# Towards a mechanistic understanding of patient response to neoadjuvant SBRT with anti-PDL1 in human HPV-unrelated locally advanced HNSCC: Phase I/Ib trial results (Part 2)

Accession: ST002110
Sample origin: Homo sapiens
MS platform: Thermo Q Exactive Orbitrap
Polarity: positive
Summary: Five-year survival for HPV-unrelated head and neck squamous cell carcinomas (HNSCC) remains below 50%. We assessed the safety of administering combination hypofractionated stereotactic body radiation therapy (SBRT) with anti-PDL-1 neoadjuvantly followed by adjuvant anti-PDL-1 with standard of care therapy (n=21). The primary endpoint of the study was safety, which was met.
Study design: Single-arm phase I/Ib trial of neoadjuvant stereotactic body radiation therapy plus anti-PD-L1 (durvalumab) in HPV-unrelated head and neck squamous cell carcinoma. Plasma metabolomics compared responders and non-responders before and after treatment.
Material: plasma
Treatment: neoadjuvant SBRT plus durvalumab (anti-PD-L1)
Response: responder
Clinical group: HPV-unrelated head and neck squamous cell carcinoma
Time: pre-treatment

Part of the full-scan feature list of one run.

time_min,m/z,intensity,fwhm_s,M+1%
4.04,109.989,1.2e5,12,-
4.04,98.016,1.0e5,5,-
4.04,88.112,1.0e5,3,-
4.04,202.973,8.6e4,10,-
4.04,251.928,8.2e4,5,-
4.04,187.981,8.2e4,2,-
4.04,122.964,6.4e4,2,-
4.04,369.351,5.2e4,3,-
4.04,153.959,4.5e4,3,-
4.05,113.518,1.3e5,5,-
4.05,112.988,6.5e4,9,-
4.05,112.522,4.9e4,2,-
4.06,99.514,1.0e5,3,-
4.06,120.025,1.3e5,3,-
4.06,208.029,5.9e4,12,-
4.06,252.936,5.7e4,10,-
4.07,283.263,5.9e4,4,-
4.07,72.937,1.9e5,3,-
4.07,167.991,9.6e4,3,-
4.07,124.977,7.1e4,9,-
4.07,92.006,5.6e4,2,-
4.07,112.522,5.5e4,5,-
4.07,146.961,5.3e4,2,-
4.07,194.004,5.3e4,4,-
4.07,289.980,4.0e4,2,-
4.08,191.993,1.2e5,16,-
4.08,101.011,5.2e4,1,-
4.08,138.991,1.5e5,2,-
4.08,235.973,9.8e4,10,-
4.08,125.038,8.0e4,7,-
4.08,247.468,6.9e4,3,-
4.08,230.005,5.4e4,2,-
4.09,126.955,2.7e5,20,-
4.09,155.974,2.2e5,19,-
4.09,217.954,1.6e5,7,-
4.09,164.995,1.5e5,15,-
4.09,189.980,1.3e5,20,-
4.09,94.547,6.7e4,3,-
4.09,238.462,5.6e4,2,-
4.09,303.900,4.4e4,5,-
4.09,114.961,4.1e4,2,-
4.09,258.886,8.0e4,9,-
4.09,183.029,4.5e4,3,-
4.10,210.024,3.8e5,18,-
4.10,129.951,9.3e4,15,-
4.10,203.994,7.5e4,11,-
4.10,123.532,6.5e4,4,-
4.10,180.964,6.3e4,8,-
4.10,140.011,5.3e4,12,-
4.10,136.022,5.3e4,2,-
4.10,176.996,5.2e4,3,-
4.10,242.022,4.7e4,2,-
4.11,84.057,3.5e5,3,-
4.11,197.992,3.4e5,16,-
4.11,224.076,3.4e5,15,-
4.11,162.002,1.9e5,18,-
4.11,276.896,1.8e5,16,-
4.11,204.025,1.7e5,12,-
4.11,307.889,1.5e5,11,-
4.11,306.891,1.4e5,13,-
4.11,205.045,1.3e5,14,-
4.11,105.091,1.3e5,29,-
4.11,333.914,1.3e5,7,-
4.11,236.938,1.2e5,13,-
4.11,228.986,9.7e4,14,-
4.11,172.996,8.9e4,11,-
4.11,324.882,8.7e4,5,-
4.11,243.038,8.1e4,8,-
4.11,308.887,7.2e4,5,-
4.11,164.001,6.6e4,16,-
4.11,315.929,6.4e4,8,-
4.11,326.880,5.5e4,3,-
4.11,127.073,5.4e4,6,-
4.11,250.941,4.6e4,3,-
4.11,156.981,9.4e4,10,-
4.11,102.066,8.4e4,7,-
4.11,131.035,7.2e4,3,-
4.11,167.991,6.8e4,2,-
4.11,240.987,6.3e4,15,-
4.11,142.123,4.8e4,13,-
4.12,184.961,9.4e4,20,-
4.12,187.984,7.1e4,5,-
4.12,341.923,4.6e4,5,-
4.13,188.998,1.6e5,16,-
4.13,98.984,1.5e5,35,-
4.13,120.026,1.1e5,6,-
4.13,278.897,8.1e4,5,-
4.13,209.946,5.7e4,2,-
4.13,275.889,5.6e4,5,-
4.13,227.015,5.5e4,2,-
4.13,176.927,5.1e4,10,-
4.13,285.868,4.9e4,7,-
4.13,118.065,3.9e4,4,-
4.13,156.966,2.1e5,22,-
4.13,138.991,1.4e5,5,-
4.13,149.966,8.1e4,13,-
4.13,170.469,5.8e4,7,-
4.13,98.016,5.3e4,2,-
4.13,298.859,4.8e4,4,-
4.14,159.965,1.2e5,9,-
4.14,180.034,5.9e4,12,-
4.14,181.033,5.6e4,16,-
4.14,187.126,5.1e4,2,-
4.15,94.547,4.8e4,5,-
4.15,214.003,1.6e5,16,-
4.15,303.883,1.1e5,18,-
4.15,113.518,1.0e5,6,-
4.15,159.962,7.5e4,15,-
4.15,129.954,7.4e4,13,-
4.15,303.058,4.4e4,4,-
4.15,302.921,4.3e4,5,-
4.15,101.011,3.6e4,4,-
4.16,189.959,3.2e5,13,-
4.16,84.057,2.7e5,1,-
4.16,161.003,2.1e5,16,-
4.16,185.115,1.7e5,16,-
4.16,189.997,1.6e5,18,-
4.16,163.998,1.5e5,14,-
4.16,295.896,1.5e5,12,-
4.16,217.998,1.2e5,12,-
4.16,297.861,9.6e4,15,-
4.16,121.971,9.3e4,14,-
4.16,191.956,9.1e4,15,-
4.16,277.965,8.8e4,11,-
4.16,241.998,8.4e4,16,-
4.16,293.854,7.6e4,11,-
4.16,164.006,7.1e4,14,-
4.16,270.900,5.4e4,2,-
4.16,195.088,3.8e4,9,-
4.16,128.971,4.4e4,2,-
4.17,230.982,1.1e5,14,-
4.17,144.043,8.5e4,20,-
4.17,205.009,4.0e4,4,-
4.18,78.999,5.6e4,6,-
4.18,354.285,4.4e4,6,-
4.18,136.022,3.6e4,2,-
4.18,209.003,4.1e4,10,-
4.19,91.506,2.2e5,1,-
4.19,112.988,4.5e4,6,-
4.19,536.165,3.9e4,2,-
4.19,122.060,3.7e4,9,-
4.20,251.928,4.3e4,3,-
4.20,88.503,3.9e4,3,-
4.20,332.977,5.9e4,7,-
4.20,190.050,4.7e4,13,-
4.20,193.965,4.7e4,2,-
4.20,98.016,3.9e4,6,-
4.20,173.079,3.9e4,7,-
4.20,199.180,2.9e4,5,-
4.21,81.053,4.6e4,4,-
4.22,270.900,4.9e4,6,-
4.23,215.010,4.9e4,9,-
4.23,184.946,4.8e4,3,-
4.23,149.060,3.6e4,4,-
4.23,183.101,3.1e4,7,-
4.23,196.091,2.9e4,2,-
4.23,90.008,9.6e4,3,-
4.24,128.971,3.9e4,3,-
4.24,101.011,3.6e4,8,-
4.24,136.022,4.1e4,6,-
4.25,237.954,7.1e4,22,-
4.25,322.949,5.7e4,14,-
4.25,135.084,4.8e4,2,-
4.25,212.012,4.4e4,3,-
4.25,207.985,3.2e4,3,-
4.26,141.989,1.1e5,21,-
4.26,332.916,3.9e4,6,-
4.26,184.018,3.8e4,2,-
4.27,205.008,4.4e4,5,-
4.27,250.941,3.8e4,29,-
4.27,331.007,3.7e4,3,-
4.27,94.065,3.0e4,26,-
4.27,125.096,3.0e4,7,-
4.28,159.006,3.5e4,29,-
4.28,144.066,3.3e4,3,-
4.29,123.080,3.2e4,6,-
4.29,128.971,4.4e4,25,-
4.29,191.001,4.1e4,3,-
4.31,128.118,8.8e4,11,-
4.31,111.092,6.5e4,27,-
4.31,142.097,3.6e4,3,-
4.31,116.082,3.6e4,14,-
4.32,315.929,2.7e4,2,-
4.32,200.991,6.3e4,11,-
4.32,199.998,4.7e4,3,-
4.32,199.180,3.0e4,7,-
4.34,162.984,3.6e4,4,-
4.34,135.080,3.4e4,37,-
4.34,133.530,3.7e4,5,-
4.34,228.232,2.6e4,4,-
4.35,322.884,3.2e4,2,-
4.35,101.012,5.8e4,7,-
4.35,123.044,2.9e4,6,-
4.35,124.039,2.9e4,6,-
4.35,148.097,2.8e4,4,-
4.37,96.044,2.9e4,4,-
4.37,171.138,2.6e4,3,-
4.38,144.138,2.5e4,4,-
4.39,143.107,2.4e4,6,-
4.39,122.547,1.0e5,4,-
